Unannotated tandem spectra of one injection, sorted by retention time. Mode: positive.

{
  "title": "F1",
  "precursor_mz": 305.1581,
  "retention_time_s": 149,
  "mz": [305.1593, 158.0609, 130.0638, 173.0909, 289.1178, 126.0565, 193.0107, 280.8595, 144.0660, 193.9890, 101.0610, 153.0195, 86.1018, 215.0121, 278.8946, 84.0809, 97.9906, 108.0497],
  "abundance": [100, 13, 12, 12, 11, 11, 10, 10, 10, 10, 9, 9, 9, 9, 9, 8, 8, 8]
}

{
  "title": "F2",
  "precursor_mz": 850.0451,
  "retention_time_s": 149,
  "mz": [808.0005, 809.0013, 216.9527, 299.9304, 850.0429, 319.9362, 675.9734, 696.0046, 541.9655, 227.9221, 350.7552, 244.0518, 279.0389, 404.9397, 161.0210, 506.5759, 738.5475, 330.0861],
  "abundance": [100, 22, 21, 19, 16, 15, 15, 14, 13, 10, 10, 10, 10, 10, 10, 10, 10, 10]
}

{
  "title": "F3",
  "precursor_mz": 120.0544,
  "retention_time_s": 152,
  "mz": [120.0565, 105.0304, 108.0384, 106.0782, 118.0284, 113.9619],
  "abundance": [100, 10, 9, 8, 7, 6]
}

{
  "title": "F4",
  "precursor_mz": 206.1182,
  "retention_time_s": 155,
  "mz": [206.1194, 188.0705, 84.9625, 136.0769, 125.9882, 178.0887, 140.9597, 143.9857, 120.0786, 146.0950, 147.0224, 163.1149, 114.0511, 160.0590, 123.0783, 145.0319, 162.0975, 169.0175],
  "abundance": [100, 18, 17, 11, 9, 8, 8, 8, 7, 7, 7, 7, 7, 7, 6, 6, 6, 6]
}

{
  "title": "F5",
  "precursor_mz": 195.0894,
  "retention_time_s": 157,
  "mz": [195.0918, 135.0457, 170.9825, 177.1294, 192.0428, 136.9816, 139.0676, 173.0146, 152.9650, 141.9698, 105.8928, 109.9579, 115.9618, 135.1208, 155.9722, 138.9731, 185.0664, 154.1241],
  "abundance": [100, 25, 15, 15, 14, 12, 12, 11, 11, 10, 9, 8, 8, 8, 8, 6, 6, 5]
}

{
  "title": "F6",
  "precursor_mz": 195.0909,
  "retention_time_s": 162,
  "mz": [195.0936, 135.0468, 107.0470, 131.0030, 138.0683, 190.9601, 136.0480, 124.9574, 124.0632, 152.0062, 192.0174, 112.9930, 93.0686, 132.0900, 85.0306, 140.0677, 123.0453, 183.0203],
  "abundance": [100, 25, 20, 16, 16, 15, 15, 14, 14, 14, 14, 13, 12, 12, 11, 10, 10, 10]
}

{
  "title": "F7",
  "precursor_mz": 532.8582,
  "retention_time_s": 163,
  "mz": [217.0777, 181.0609, 246.0821, 529.2531, 166.0925, 157.1061, 171.1002, 529.6431, 227.0670, 260.9379, 488.9906, 129.0985, 255.0058, 446.0286, 457.5130, 269.1320, 382.9320, 459.7596],
  "abundance": [100, 52, 28, 23, 22, 21, 20, 20, 20, 19, 19, 19, 19, 19, 18, 18, 18, 17]
}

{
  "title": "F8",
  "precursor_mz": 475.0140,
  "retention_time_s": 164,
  "mz": [475.0183, 120.0806, 319.0903, 400.7531, 181.0657, 84.0871, 88.0393, 452.5305, 398.9415, 295.9785, 403.1418, 301.0601, 146.0922, 135.0420, 367.0748, 303.0831, 248.9856, 200.9895],
  "abundance": [100, 38, 36, 28, 26, 25, 23, 23, 22, 22, 22, 21, 20, 20, 20, 20, 18, 17]
}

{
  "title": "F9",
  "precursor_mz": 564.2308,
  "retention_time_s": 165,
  "mz": [564.2339, 221.0997, 402.9351, 388.1821, 387.0095, 247.1193, 245.0071, 331.2213, 494.1285, 185.0906, 285.1381, 545.9719, 316.0771, 542.9957, 177.1124, 282.9895, 354.9522, 155.0819],
  "abundance": [100, 27, 25, 24, 23, 21, 20, 19, 19, 18, 18, 18, 18, 18, 17, 17, 17, 16]
}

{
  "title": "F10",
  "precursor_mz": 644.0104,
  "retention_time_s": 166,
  "mz": [644.0081, 248.9493, 580.0937, 279.0861, 543.4785, 276.9713, 326.1718, 363.0796, 333.1364, 360.0210, 436.7752, 539.2830, 151.0083, 439.4820, 413.9931, 450.9528, 367.1767, 592.0515],
  "abundance": [100, 18, 17, 16, 15, 15, 15, 15, 14, 14, 14, 14, 14, 14, 14, 14, 13, 13]
}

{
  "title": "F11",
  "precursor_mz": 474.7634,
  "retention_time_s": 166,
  "mz": [474.7619, 84.0821, 101.0715, 129.1011, 110.0697, 206.0675, 336.1621, 301.0823, 470.9931, 332.2182, 471.2636, 459.5616, 470.5062, 119.0537, 192.0897, 389.0199, 457.2601, 417.2707],
  "abundance": [100, 26, 21, 19, 18, 17, 16, 16, 16, 15, 15, 14, 14, 14, 13, 13, 13, 13]
}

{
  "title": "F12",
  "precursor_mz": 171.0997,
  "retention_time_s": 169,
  "mz": [171.0971, 97.0642, 108.9147, 84.9610, 137.0238, 113.9404, 88.9516],
  "abundance": [100, 31, 17, 16, 15, 14, 10]
}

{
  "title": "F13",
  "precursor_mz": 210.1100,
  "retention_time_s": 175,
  "mz": [191.0678, 183.1525, 154.1243, 189.0363, 95.0874, 145.1105, 176.0803, 86.0960, 184.1429, 97.9885, 138.1308, 111.0951, 117.0901, 151.0066, 197.9131, 144.9626, 153.1415, 98.0608],
  "abundance": [100, 79, 70, 61, 59, 54, 52, 49, 49, 48, 48, 45, 45, 44, 44, 42, 42, 39]
}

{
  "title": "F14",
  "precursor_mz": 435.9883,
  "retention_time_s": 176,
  "mz": [86.0959, 129.1045, 369.1569, 366.6913, 243.9407, 396.4479, 205.0219, 215.0850, 319.1553, 423.2168, 399.2302, 419.2231, 87.0553, 298.9996, 226.1321, 325.0015, 371.7207, 222.1138],
  "abundance": [100, 61, 58, 53, 45, 45, 44, 42, 42, 42, 40, 40, 39, 36, 35, 35, 35, 34]
}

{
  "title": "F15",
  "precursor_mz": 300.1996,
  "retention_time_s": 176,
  "mz": [300.2000, 193.1399, 102.0909, 115.0400, 95.0817, 123.1184, 139.0348, 193.1130, 147.0451, 254.1220, 229.1329, 135.0803, 243.0537, 265.9872, 288.9654, 211.0657, 221.0213, 265.0966],
  "abundance": [100, 60, 51, 26, 21, 20, 18, 18, 17, 17, 17, 14, 14, 12, 12, 12, 12, 12]
}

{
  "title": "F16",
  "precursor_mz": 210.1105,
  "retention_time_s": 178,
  "mz": [210.1117, 183.1501, 95.0852, 86.0987, 149.1020, 177.1325, 144.9861, 138.1264, 154.0679, 186.9323, 103.9214, 192.0988, 107.0700, 114.0875, 154.9385, 177.1134, 125.0033, 109.0633],
  "abundance": [100, 6, 5, 5, 5, 5, 5, 4, 4, 4, 4, 4, 4, 4, 3, 3, 3, 3]
}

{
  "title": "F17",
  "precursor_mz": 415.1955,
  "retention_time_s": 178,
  "mz": [132.1012, 406.1897, 219.1359, 216.1168, 385.1555, 316.1267, 324.1494, 296.1477, 407.2043, 86.0947, 283.1129, 283.9952, 319.9968, 327.1326, 185.0797, 288.1394, 297.1501, 207.0876],
  "abundance": [100, 69, 57, 43, 32, 25, 25, 22, 21, 20, 18, 17, 16, 16, 16, 16, 16, 15]
}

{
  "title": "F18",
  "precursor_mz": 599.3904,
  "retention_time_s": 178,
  "mz": [599.3929, 385.2708, 508.0770, 507.6906, 302.1969, 398.4577, 371.8024, 105.0496, 258.9175, 304.9826, 411.0821, 130.0950, 140.0694, 262.0969, 124.1167, 213.2482, 298.1968, 502.3018],
  "abundance": [100, 22, 17, 16, 14, 14, 13, 13, 13, 13, 13, 12, 12, 12, 11, 11, 11, 11]
}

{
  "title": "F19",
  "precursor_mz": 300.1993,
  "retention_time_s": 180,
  "mz": [300.2014, 193.1397, 102.0909, 202.1081, 216.1197, 244.0858, 128.1041, 198.8540, 230.0008, 298.1712, 152.1030, 95.0586, 223.0479, 159.0645, 171.0862, 257.0684, 81.0709, 193.0929],
  "abundance": [100, 54, 46, 35, 22, 8, 8, 8, 7, 7, 7, 7, 6, 6, 6, 6, 6, 6]
}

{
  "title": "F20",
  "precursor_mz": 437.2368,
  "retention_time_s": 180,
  "mz": [437.2379, 86.0977, 120.0830, 417.2629, 177.1051, 394.2416, 149.0322, 284.0080, 240.9652, 371.6855, 131.0816, 153.0859, 224.1148, 313.1994, 101.0725, 152.0747, 286.0993, 321.2090],
  "abundance": [100, 10, 4, 4, 3, 3, 3, 3, 3, 3, 3, 3, 3, 3, 2, 2, 2, 2]
}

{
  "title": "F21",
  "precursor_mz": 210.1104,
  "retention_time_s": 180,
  "mz": [185.0216, 86.0979, 127.0015, 192.0700, 125.0771, 159.9780, 145.9816, 105.0377, 194.1216, 193.0863, 167.0254, 126.0859, 190.9453, 191.0639, 133.0307, 191.0203, 173.0048, 186.0386],
  "abundance": [100, 94, 89, 86, 75, 67, 62, 58, 55, 52, 50, 48, 48, 48, 47, 47, 45, 42]
}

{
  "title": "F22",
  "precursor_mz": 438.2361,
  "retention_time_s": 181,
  "mz": [438.2391, 394.2431, 263.1476, 235.1533, 395.2506, 272.0035, 244.9725, 236.1680, 295.1802, 296.1764, 110.0702, 335.7368, 299.1458, 269.1587, 365.1550, 220.1150, 408.4549, 297.1746],
  "abundance": [100, 89, 36, 36, 23, 23, 22, 19, 17, 17, 16, 16, 15, 14, 14, 14, 14, 14]
}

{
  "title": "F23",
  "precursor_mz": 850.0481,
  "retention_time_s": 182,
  "mz": [807.9970, 165.9450, 245.9354, 809.0144, 246.9242, 716.0209, 850.0361, 299.9259, 228.9127, 543.7749, 217.0303, 462.0842, 268.1236, 831.2806, 686.3702, 814.5817, 319.0383, 471.9618],
  "abundance": [100, 21, 19, 15, 12, 10, 10, 9, 9, 9, 8, 8, 8, 7, 7, 7, 7, 7]
}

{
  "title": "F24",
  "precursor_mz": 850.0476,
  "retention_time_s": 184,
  "mz": [808.0038, 675.9808, 299.9265, 850.0385, 808.9836, 523.1277, 809.0199, 221.9460, 475.8500, 546.2550, 277.1729, 321.9120, 670.0743, 785.2499, 115.0368, 136.0737, 292.9257, 460.9980],
  "abundance": [100, 31, 23, 20, 14, 14, 12, 11, 11, 10, 10, 9, 9, 9, 9, 9, 8, 8]
}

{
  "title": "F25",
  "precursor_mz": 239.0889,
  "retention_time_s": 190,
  "mz": [239.0893, 89.0629, 195.9736, 101.0451, 179.0025, 179.0259, 221.1538, 166.0875, 176.1196, 135.9601, 178.1197, 196.0976, 163.1210, 123.1207, 80.9410, 152.0736, 213.9804, 132.9514],
  "abundance": [100, 15, 13, 11, 10, 9, 9, 9, 9, 8, 8, 8, 7, 7, 7, 7, 7, 6]
}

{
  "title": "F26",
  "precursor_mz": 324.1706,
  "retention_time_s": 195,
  "mz": [324.1675, 251.1169, 252.1235, 279.1153, 191.0190, 193.0887, 225.1045, 110.9585, 322.2126, 270.1046, 296.1393, 106.0400, 212.9704, 259.0149, 131.0103, 253.1401, 257.0329, 231.0920],
  "abundance": [100, 45, 19, 10, 4, 4, 4, 4, 4, 4, 4, 3, 3, 3, 3, 3, 3, 3]
}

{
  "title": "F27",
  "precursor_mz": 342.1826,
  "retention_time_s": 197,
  "mz": [342.1819, 183.0629, 252.1261, 110.0573, 285.0150, 130.0495, 212.9186, 331.3980, 165.0967, 251.1145, 223.1258, 158.9949, 93.0681, 213.0976, 193.9869, 295.1903, 224.1333, 247.0767],
  "abundance": [100, 44, 35, 24, 24, 22, 21, 20, 19, 18, 18, 18, 16, 16, 15, 15, 15, 15]
}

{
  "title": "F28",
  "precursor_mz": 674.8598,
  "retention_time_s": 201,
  "mz": [674.8538, 159.0933, 86.0956, 552.7700, 464.7389, 299.1799, 346.9062, 651.3492, 500.7462, 327.2889, 313.2036, 520.7400, 501.2650, 259.9094, 191.1384, 602.1827, 312.1761, 329.0060],
  "abundance": [100, 21, 18, 16, 15, 12, 11, 10, 10, 9, 9, 9, 9, 9, 8, 8, 8, 8]
}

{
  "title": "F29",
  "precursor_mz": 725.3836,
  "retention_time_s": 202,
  "mz": [725.3804, 159.0928, 628.3427, 646.3433, 130.0639, 160.0913, 395.2187, 594.2823, 122.0739, 515.2659, 126.0558, 309.1895, 674.8666, 250.1401, 451.2142, 560.2739, 378.1947, 524.2737],
  "abundance": [100, 24, 9, 9, 9, 7, 7, 7, 7, 7, 7, 7, 7, 7, 7, 7, 6, 6]
}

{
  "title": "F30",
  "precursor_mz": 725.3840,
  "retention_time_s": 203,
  "mz": [725.3859, 594.2919, 86.0956, 645.3532, 159.0918, 239.1192, 489.6711, 257.1281, 309.6888, 316.1386, 526.1888, 668.1406, 530.8956, 157.9826, 567.5964, 604.5637, 104.0646, 586.2786],
  "abundance": [100, 15, 13, 13, 12, 12, 12, 12, 11, 11, 11, 11, 11, 10, 9, 9, 9, 9]
}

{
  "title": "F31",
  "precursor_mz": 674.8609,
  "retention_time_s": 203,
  "mz": [674.8589, 159.0943, 544.3220, 469.1805, 430.7199, 609.3180, 651.2392, 468.9449, 665.8202, 416.2247, 356.8295, 212.9428, 575.1744, 80.9467, 191.1132, 362.2306, 340.9480, 414.9578],
  "abundance": [100, 72, 46, 39, 37, 33, 32, 30, 28, 27, 25, 24, 24, 23, 23, 23, 22, 22]
}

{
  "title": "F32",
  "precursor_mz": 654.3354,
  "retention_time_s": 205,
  "mz": [654.3349, 439.2105, 110.0680, 257.1415, 440.2032, 467.1942, 611.9816, 453.4651, 468.2106, 587.8624, 240.9515, 578.7458, 322.1253, 345.8797, 120.0857, 531.8646, 271.9108, 568.2050],
  "abundance": [100, 39, 26, 23, 16, 16, 14, 13, 13, 12, 10, 10, 10, 10, 9, 9, 9, 9]
}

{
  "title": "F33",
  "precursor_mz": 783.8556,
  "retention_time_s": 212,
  "mz": [783.8510, 313.2160, 545.2088, 692.8365, 334.2134, 718.3280, 129.1031, 134.1750, 577.1990, 777.1011, 135.0009, 247.0790, 398.0970, 248.0765, 454.0854, 226.1286, 643.8021, 115.0353],
  "abundance": [100, 23, 20, 17, 16, 16, 15, 15, 15, 15, 14, 14, 14, 13, 13, 13, 13, 12]
}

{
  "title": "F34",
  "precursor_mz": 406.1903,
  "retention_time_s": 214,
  "mz": [287.1960, 245.1919, 128.1100, 86.0967, 389.2279, 288.2161, 318.1146, 86.0588, 313.6584, 91.0589, 323.1954, 282.9997, 152.0717, 193.0773, 327.8140, 168.9785, 214.1385, 159.0884],
  "abundance": [100, 37, 33, 20, 14, 13, 12, 12, 11, 11, 11, 10, 10, 10, 10, 10, 9, 9]
}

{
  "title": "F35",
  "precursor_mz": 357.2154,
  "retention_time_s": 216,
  "mz": [250.1541, 357.2180, 216.1245, 143.0951, 159.0640, 202.1082, 123.1170, 145.0499, 115.0370, 251.1544, 81.0681, 218.0204, 242.1411, 195.1407, 295.0841, 113.9876, 233.0371, 330.0108],
  "abundance": [100, 69, 51, 28, 21, 18, 14, 9, 9, 8, 7, 7, 6, 6, 6, 5, 5, 5]
}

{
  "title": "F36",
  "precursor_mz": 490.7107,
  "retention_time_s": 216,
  "mz": [490.7113, 159.0916, 482.7370, 401.9588, 120.0816, 143.0436, 235.0152, 130.0609, 344.0761, 411.6737, 275.0245, 102.0896, 486.4491, 434.1708, 352.1132, 386.1562, 423.0349, 461.0860],
  "abundance": [100, 24, 16, 13, 13, 13, 12, 12, 12, 12, 12, 11, 11, 10, 10, 10, 10, 10]
}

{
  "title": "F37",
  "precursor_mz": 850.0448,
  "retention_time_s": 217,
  "mz": [807.9987, 850.0477, 808.9903, 238.9533, 136.0746, 563.9876, 320.9667, 621.9833, 613.6078, 216.9523, 245.9324, 363.1904, 720.9827, 145.0095, 809.0402, 562.9449, 193.0818, 807.9001],
  "abundance": [100, 39, 21, 13, 11, 9, 9, 9, 9, 8, 8, 8, 8, 8, 8, 7, 7, 7]
}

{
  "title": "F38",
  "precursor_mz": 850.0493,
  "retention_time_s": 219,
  "mz": [807.9952, 809.0013, 185.9475, 850.0389, 175.9868, 291.0311, 299.9275, 586.8944, 679.2065, 429.8523, 321.1732, 198.9661, 470.2321, 678.0067, 769.0444, 227.9329, 726.4669, 433.6580],
  "abundance": [100, 15, 10, 9, 8, 8, 8, 8, 7, 7, 7, 6, 5, 5, 5, 5, 5, 5]
}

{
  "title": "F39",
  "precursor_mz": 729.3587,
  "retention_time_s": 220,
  "mz": [606.3338, 167.0930, 346.8166, 606.8304, 563.3334, 696.0360, 519.1768, 172.1047, 308.9308, 729.3675, 493.1252, 652.2932, 86.0943, 389.2322, 395.0271, 650.7070, 430.1964, 590.7691],
  "abundance": [100, 31, 31, 28, 24, 24, 23, 22, 22, 22, 21, 21, 21, 21, 21, 21, 20, 20]
}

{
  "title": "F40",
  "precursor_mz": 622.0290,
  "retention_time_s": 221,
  "mz": [622.0292, 540.0078, 269.9353, 558.0196, 475.9950, 477.9883, 331.9575, 227.9233, 351.9632, 245.9360, 267.9435, 247.9319, 246.9213, 212.9164, 287.9484, 455.9876, 274.9370, 393.9714],
  "abundance": [100, 11, 3, 3, 3, 3, 2, 2, 2, 2, 2, 2, 2, 2, 2, 2, 2, 2]
}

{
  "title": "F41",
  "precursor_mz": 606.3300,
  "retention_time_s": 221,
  "mz": [606.3332, 159.0909, 597.3189, 184.1184, 440.7198, 395.1573, 484.7419, 464.2157, 517.7963, 363.0120, 446.1205, 475.7201, 532.8209, 210.1327, 461.1476, 508.1076, 583.3101, 135.0670],
  "abundance": [100, 29, 29, 26, 25, 23, 22, 21, 21, 21, 21, 21, 20, 20, 20, 19, 19, 18]
}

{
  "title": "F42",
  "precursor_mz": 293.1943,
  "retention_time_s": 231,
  "mz": [230.1060, 211.1265, 212.0975, 248.1136, 220.1349, 194.0867, 280.1906, 293.1946, 279.6911, 156.1381, 189.0812, 207.0873, 123.0836, 224.1531, 202.1253, 257.1173, 275.1866, 232.1090],
  "abundance": [100, 88, 84, 59, 58, 33, 33, 29, 24, 20, 18, 14, 12, 12, 11, 11, 11, 10]
}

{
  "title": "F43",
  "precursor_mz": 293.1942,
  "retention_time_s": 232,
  "mz": [220.1340, 211.1265, 212.0973, 279.6915, 230.1069, 156.1397, 248.1172, 293.1924, 194.0880, 202.1263, 280.1932, 207.1263, 257.1163, 202.1100, 175.0614, 231.1091, 193.1230, 157.1430],
  "abundance": [100, 85, 49, 45, 39, 27, 25, 20, 17, 12, 10, 9, 8, 8, 8, 7, 6, 6]
}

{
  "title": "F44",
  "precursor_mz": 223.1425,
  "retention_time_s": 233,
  "mz": [220.1323, 212.0972, 211.1306, 207.1322, 194.0829, 211.7906, 202.1294, 221.1369, 171.0720, 188.9627, 213.0973, 147.0322, 155.9961, 158.9919, 149.0172, 125.0380, 193.0842, 204.1121],
  "abundance": [100, 73, 65, 31, 23, 22, 19, 18, 17, 17, 17, 15, 13, 13, 12, 12, 12, 12]
}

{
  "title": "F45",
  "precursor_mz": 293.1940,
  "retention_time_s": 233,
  "mz": [220.1336, 211.1280, 230.1056, 279.6891, 156.1378, 212.0983, 194.0840, 248.1170, 280.1862, 257.1191, 171.0744, 266.1826, 239.1073, 275.1333, 280.6977, 231.1066, 175.0651, 202.1080],
  "abundance": [100, 91, 64, 61, 41, 41, 24, 17, 15, 15, 9, 8, 8, 8, 8, 7, 6, 5]
}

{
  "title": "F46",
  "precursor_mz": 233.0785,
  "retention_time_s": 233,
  "mz": [233.0800, 230.1060, 211.1307, 156.1397, 193.1177, 220.1354, 97.0645, 148.1272, 160.0400, 191.0196, 200.0992, 212.0929, 132.8933, 175.0426, 214.9953, 231.1059, 139.0123, 98.9847],
  "abundance": [100, 17, 13, 10, 9, 8, 8, 7, 7, 6, 6, 6, 6, 5, 5, 5, 5, 4]
}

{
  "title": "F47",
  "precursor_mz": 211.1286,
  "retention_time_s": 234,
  "mz": [149.0596, 105.0350, 84.9604, 108.9881, 131.0012, 143.9982, 77.0397, 181.0913, 99.0023, 123.0419, 207.1305, 183.0690, 186.0086, 143.0361, 129.0511, 106.0373, 175.0659, 135.1208],
  "abundance": [100, 18, 8, 7, 6, 5, 5, 5, 5, 5, 5, 4, 4, 4, 4, 4, 4, 3]
}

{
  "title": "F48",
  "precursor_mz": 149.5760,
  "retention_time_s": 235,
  "mz": [105.0328, 136.0704, 145.0754, 91.0369, 84.0821, 131.9303, 97.9906, 133.0980],
  "abundance": [100, 75, 48, 40, 35, 32, 28, 21]
}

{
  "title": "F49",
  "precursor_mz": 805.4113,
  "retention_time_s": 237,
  "mz": [805.4133, 456.1862, 299.1082, 316.1280, 674.3149, 159.0909, 339.1304, 228.0969, 216.1024, 130.0659, 196.1156, 183.0950, 403.1526, 657.2810, 170.0981, 173.1289, 325.2010, 588.2339],
  "abundance": [100, 16, 14, 14, 14, 13, 13, 12, 12, 10, 10, 10, 9, 9, 9, 9, 9, 9]
}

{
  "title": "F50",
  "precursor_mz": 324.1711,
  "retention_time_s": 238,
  "mz": [324.1736, 251.1178, 252.1270, 279.1168, 102.0897, 304.1731, 115.0750, 186.9631, 265.0919, 123.1139, 253.1293, 254.1275, 267.0627, 240.0982, 267.1169, 237.0978, 241.0382, 237.9808],
  "abundance": [100, 54, 27, 13, 5, 5, 4, 4, 4, 4, 4, 4, 4, 4, 4, 4, 4, 3]
}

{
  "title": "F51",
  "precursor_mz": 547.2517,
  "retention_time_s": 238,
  "mz": [547.2524, 283.2238, 90.9472, 411.6746, 374.1841, 419.6738, 464.4265, 120.0797, 456.8170, 476.5135, 410.1668, 433.9480, 509.9273, 234.1220, 369.1717, 405.4744, 215.1437, 416.6733],
  "abundance": [100, 16, 15, 14, 13, 13, 13, 12, 12, 12, 11, 11, 11, 11, 11, 11, 11, 11]
}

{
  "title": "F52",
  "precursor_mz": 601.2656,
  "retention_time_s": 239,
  "mz": [601.2705, 255.1135, 301.1199, 285.1234, 301.1552, 227.1167, 299.1363, 300.1467, 239.1161, 224.1124, 212.0993, 302.1206, 286.9866, 241.1327, 302.1568, 256.1125, 211.0866, 286.1319],
  "abundance": [100, 79, 46, 42, 24, 19, 13, 12, 8, 7, 7, 7, 6, 6, 6, 5, 5, 5]
}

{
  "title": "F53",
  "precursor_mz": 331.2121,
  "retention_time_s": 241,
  "mz": [331.2097, 255.1123, 301.1106, 329.1929, 227.1191, 272.1092, 123.1183, 311.9562, 220.7417, 190.0236, 99.0424, 141.0219, 199.0868, 310.8551, 180.0341, 245.0472, 325.0605, 255.1463],
  "abundance": [100, 35, 15, 15, 15, 13, 11, 9, 8, 8, 8, 7, 7, 7, 7, 7, 7, 7]
}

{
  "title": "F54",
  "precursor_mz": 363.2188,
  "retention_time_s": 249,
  "mz": [363.2191, 163.1141, 86.0982, 110.0666, 107.0882, 202.1006, 307.1390, 254.9432, 309.7075, 285.2030, 299.2132, 159.0797, 84.9588, 167.0927, 179.0644, 300.0421, 123.1169, 249.0997],
  "abundance": [100, 27, 23, 21, 19, 19, 17, 17, 15, 14, 14, 12, 12, 12, 11, 11, 11, 11]
}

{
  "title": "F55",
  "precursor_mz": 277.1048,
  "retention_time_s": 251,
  "mz": [277.1047, 232.1662, 130.0637, 207.0410, 268.0846, 217.1272, 243.0314, 252.0621, 264.8286, 95.0866, 135.0814, 79.9656, 193.1207, 208.9504, 201.1140, 229.9966, 271.1616, 121.0799],
  "abundance": [100, 19, 5, 5, 5, 4, 4, 4, 4, 4, 4, 4, 4, 4, 4, 4, 4, 3]
}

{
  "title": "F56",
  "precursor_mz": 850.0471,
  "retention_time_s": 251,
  "mz": [807.9948, 850.0502, 245.9337, 319.9377, 288.1596, 166.1605, 185.9470, 679.8406, 712.1150, 737.0944, 735.1567, 411.9491, 809.0115, 237.9472, 549.1788, 87.0547, 145.1122, 568.3447],
  "abundance": [100, 22, 20, 18, 14, 13, 12, 12, 11, 11, 11, 11, 11, 11, 10, 10, 10, 10]
}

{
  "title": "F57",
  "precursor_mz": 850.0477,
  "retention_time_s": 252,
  "mz": [807.9991, 850.0456, 809.0109, 846.9926, 359.9369, 225.0983, 683.4973, 504.9162, 197.1292, 675.9520, 179.1071, 353.1983, 685.4265, 312.9511, 523.0706, 783.4252, 842.5741, 248.0922],
  "abundance": [100, 26, 18, 16, 14, 12, 12, 12, 12, 12, 11, 11, 10, 10, 10, 10, 10, 10]
}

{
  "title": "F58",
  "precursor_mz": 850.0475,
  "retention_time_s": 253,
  "mz": [808.0007, 808.9957, 675.9780, 850.0589, 245.9358, 563.9716, 299.9323, 219.1232, 213.1021, 424.9900, 560.0185, 131.0784, 212.9312, 136.1161, 192.8799, 373.4077, 220.0924, 246.9203],
  "abundance": [100, 27, 21, 14, 11, 6, 6, 6, 6, 6, 6, 5, 5, 5, 5, 5, 5, 5]
}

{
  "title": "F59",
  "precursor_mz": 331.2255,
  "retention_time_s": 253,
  "mz": [301.1167, 283.1080, 255.1127, 241.0975, 284.1072, 198.0781, 163.0731, 226.0778, 202.1087, 256.1007, 246.0449, 331.2267, 240.0872, 250.9758, 181.0879, 147.1181, 208.9991, 186.0723],
  "abundance": [100, 77, 40, 34, 29, 25, 24, 23, 21, 20, 18, 18, 17, 16, 15, 14, 14, 13]
}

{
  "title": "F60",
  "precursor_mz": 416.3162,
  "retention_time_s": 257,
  "mz": [416.3162, 299.1401, 211.1250, 122.0331, 247.1263, 271.1407, 218.1113, 225.0991, 223.1039, 407.8387, 168.0798, 221.0313, 158.9977, 284.1364, 300.1393, 355.9200, 165.0053, 174.0235],
  "abundance": [100, 40, 6, 4, 4, 4, 3, 3, 3, 3, 3, 3, 3, 3, 3, 2, 2, 2]
}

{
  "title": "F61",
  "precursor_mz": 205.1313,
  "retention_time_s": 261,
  "mz": [205.1338, 186.1346, 136.0453, 144.9939, 107.0501, 178.1249, 163.0982, 163.1198, 180.0171, 129.0938, 187.0952, 119.0830, 181.0345, 188.9460, 181.0168, 162.9611],
  "abundance": [100, 14, 13, 11, 10, 9, 9, 9, 8, 7, 7, 7, 6, 6, 6, 6]
}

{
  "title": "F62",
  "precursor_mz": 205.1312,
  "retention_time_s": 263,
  "mz": [205.1337, 181.1311, 163.0833, 157.0630, 163.1155, 181.0052, 178.1188, 142.0745, 169.0973, 163.0114, 109.0649, 187.1347, 165.1136, 128.9811, 81.0706, 196.1356, 164.1147, 199.0696],
  "abundance": [100, 18, 16, 14, 13, 13, 12, 11, 11, 11, 10, 10, 9, 8, 8, 7, 7, 6]
}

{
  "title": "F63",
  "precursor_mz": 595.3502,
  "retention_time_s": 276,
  "mz": [595.3500, 345.1832, 470.2718, 184.0703, 126.0923, 176.0130, 180.9963, 258.1039, 346.1823, 84.0791, 110.0697, 477.1375, 581.7253, 202.9072, 218.0813, 225.1339, 179.1079, 429.1423],
  "abundance": [100, 93, 60, 33, 23, 22, 19, 19, 19, 19, 19, 18, 18, 17, 17, 17, 17, 17]
}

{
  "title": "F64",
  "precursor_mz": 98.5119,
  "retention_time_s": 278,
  "mz": [87.0034, 96.0101, 77.9977, 85.0215, 88.0260, 96.0984, 88.0027],
  "abundance": [100, 42, 34, 24, 17, 13, 5]
}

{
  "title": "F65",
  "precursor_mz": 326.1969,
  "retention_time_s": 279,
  "mz": [326.1988, 165.0917, 183.1024, 85.0294, 267.1288, 184.1041, 322.8681, 169.0963, 130.0639, 316.1473, 123.0826, 260.9178, 136.1191, 172.9435, 167.0373, 309.8439, 198.0814, 219.0767],
  "abundance": [100, 42, 42, 28, 19, 14, 12, 10, 10, 9, 7, 7, 7, 7, 7, 7, 6, 6]
}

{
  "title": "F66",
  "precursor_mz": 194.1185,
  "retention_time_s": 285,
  "mz": [194.1198, 135.0487, 183.0331, 140.9847, 153.0392, 173.0231, 171.0511, 136.9196, 164.9852, 97.0689, 134.9282, 134.9670, 121.1003, 80.9455],
  "abundance": [100, 24, 17, 15, 14, 12, 11, 9, 9, 9, 9, 8, 8, 6]
}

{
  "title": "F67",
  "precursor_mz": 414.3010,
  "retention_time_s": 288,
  "mz": [414.2948, 321.2580, 147.1195, 76.0391, 215.1791, 295.2410, 203.1806, 85.0673, 297.1212, 253.1050, 158.0783, 197.0828, 188.1525, 170.1011, 306.2026, 377.1552, 253.1903, 407.1519],
  "abundance": [100, 34, 32, 26, 20, 19, 16, 16, 16, 15, 15, 15, 14, 14, 14, 13, 12, 12]
}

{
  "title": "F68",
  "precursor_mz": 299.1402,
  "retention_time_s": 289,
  "mz": [299.1418, 201.0592, 85.0322, 172.0806, 211.1236, 115.0563, 139.0561, 155.0037, 109.0503, 226.1109, 237.0851, 297.1686, 240.0986, 243.0261, 243.1043, 243.1598, 271.1442, 203.1114],
  "abundance": [100, 32, 19, 19, 19, 17, 16, 15, 14, 14, 14, 14, 13, 13, 13, 13, 13, 12]
}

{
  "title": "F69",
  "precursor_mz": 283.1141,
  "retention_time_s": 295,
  "mz": [283.1161, 113.0593, 179.1060, 200.1002, 141.0884, 202.1123, 267.1219, 241.1958, 184.0483, 124.0467, 242.0916, 263.1256, 187.0590, 193.0936, 109.0975, 245.7506, 207.0300, 224.0945],
  "abundance": [100, 20, 16, 15, 14, 14, 14, 13, 13, 12, 12, 12, 12, 12, 11, 11, 11, 11]
}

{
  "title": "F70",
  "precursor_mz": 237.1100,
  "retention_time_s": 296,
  "mz": [237.1113, 179.1131, 121.0658, 131.0830, 146.0354, 109.0651, 163.0662, 197.1646, 229.1319, 141.0245, 212.9259, 101.0160, 194.9575, 159.0650, 192.0585, 194.0838, 195.0840, 152.9982],
  "abundance": [100, 19, 14, 13, 13, 13, 10, 10, 10, 9, 9, 8, 8, 7, 7, 7, 7, 7]
}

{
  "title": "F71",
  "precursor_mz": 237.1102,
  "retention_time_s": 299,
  "mz": [237.1095, 154.9509, 163.0781, 196.0051, 110.9718, 188.9247, 173.1271, 202.0526, 149.0194, 84.0784, 178.1204, 117.0556, 103.0724, 192.1513, 191.1631, 137.0604, 219.1270, 126.0666],
  "abundance": [100, 22, 19, 19, 18, 18, 16, 16, 15, 15, 15, 14, 13, 13, 13, 13, 13, 12]
}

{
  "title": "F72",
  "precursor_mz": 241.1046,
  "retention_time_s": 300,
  "mz": [241.1032, 164.0771, 183.1533, 188.0260, 200.0269, 155.1094, 163.1470, 175.0834, 189.1666, 159.9663, 225.9982, 113.0579, 139.0772, 149.1295, 177.9181, 203.1438, 205.1252, 114.9237],
  "abundance": [100, 36, 26, 17, 16, 12, 11, 11, 11, 11, 11, 10, 10, 10, 10, 10, 10, 10]
}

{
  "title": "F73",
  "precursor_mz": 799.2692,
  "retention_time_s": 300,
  "mz": [314.1742, 243.1362, 216.1427, 215.1390, 129.1017, 201.1050, 427.2554, 316.1333, 227.1056, 211.1456, 146.0636, 87.1001, 217.1351, 328.1765, 240.1331, 419.1728, 746.5686, 315.1685],
  "abundance": [100, 55, 38, 37, 31, 30, 24, 24, 23, 22, 20, 15, 15, 15, 14, 14, 14, 13]
}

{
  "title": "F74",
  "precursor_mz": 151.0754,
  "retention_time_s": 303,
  "mz": [151.0775, 105.0777, 132.0030, 88.0131, 107.0458, 119.0335, 107.0854, 146.9987, 81.0689, 123.0782, 145.0735, 90.9022],
  "abundance": [100, 13, 12, 10, 8, 7, 7, 7, 6, 6, 6, 5]
}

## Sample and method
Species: Homo sapiens
MS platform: maXis 4G
Preparation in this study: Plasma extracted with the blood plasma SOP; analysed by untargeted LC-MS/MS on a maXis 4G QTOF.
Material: blood plasma
Clinical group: healthy
Project: Nobel twin study blood plasma
